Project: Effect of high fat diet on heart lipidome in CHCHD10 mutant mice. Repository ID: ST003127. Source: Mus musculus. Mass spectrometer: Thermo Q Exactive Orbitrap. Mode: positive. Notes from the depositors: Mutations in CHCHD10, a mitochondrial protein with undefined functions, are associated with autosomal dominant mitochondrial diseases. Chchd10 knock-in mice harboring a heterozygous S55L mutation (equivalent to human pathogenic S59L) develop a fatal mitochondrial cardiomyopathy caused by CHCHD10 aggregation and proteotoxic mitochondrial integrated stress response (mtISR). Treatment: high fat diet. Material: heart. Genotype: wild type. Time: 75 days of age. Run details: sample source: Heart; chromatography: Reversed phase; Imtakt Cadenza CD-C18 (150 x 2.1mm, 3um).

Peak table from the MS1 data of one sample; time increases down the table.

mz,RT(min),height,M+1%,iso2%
764.515,15.37,3.5e5,-,-
868.530,15.39,1.2e6,48,-
937.676,15.39,9.0e5,58,-
905.502,15.39,8.5e5,47,-
866.521,15.39,7.1e5,-,-
801.541,15.39,6.5e5,96,-
883.493,15.39,4.9e5,-,-
862.507,15.39,3.8e5,-,-
852.556,15.41,6.5e6,48,-
782.665,15.41,2.2e6,-,-
793.555,15.41,1.6e6,-,-
569.540,15.41,1.4e6,-,-
328.302,15.41,1.1e6,12,-
840.622,15.41,9.3e5,-,-
862.552,15.41,8.4e5,43,-
875.635,15.41,5.7e5,-,-
876.606,15.41,3.5e5,-,-
762.506,15.43,3.7e6,44,-
791.575,15.43,1.4e6,-,-
874.538,15.43,1.0e6,57,-
776.559,15.43,5.0e5,-,-
861.545,15.45,9.0e5,-,-
838.534,15.45,8.9e5,61,-
718.537,15.45,6.2e5,-,-
851.551,15.45,6.1e5,-,-
845.586,15.45,4.6e5,-,-
760.560,15.47,7.5e5,59,-
569.363,15.47,5.2e5,-,-
688.489,15.47,3.7e5,-,-
836.616,15.49,5.4e5,72,-
760.586,15.49,4.5e5,-,-
724.630,15.51,5.7e5,50,-
801.433,15.51,5.1e5,55,-
771.560,15.51,4.2e5,-,-
704.522,15.53,9.3e5,41,-
715.574,15.53,7.0e5,39,-
792.577,15.55,2.6e6,47,-
785.469,15.55,2.2e6,40,27
337.273,15.55,3.5e5,-,-
719.568,15.56,6.7e6,41,12
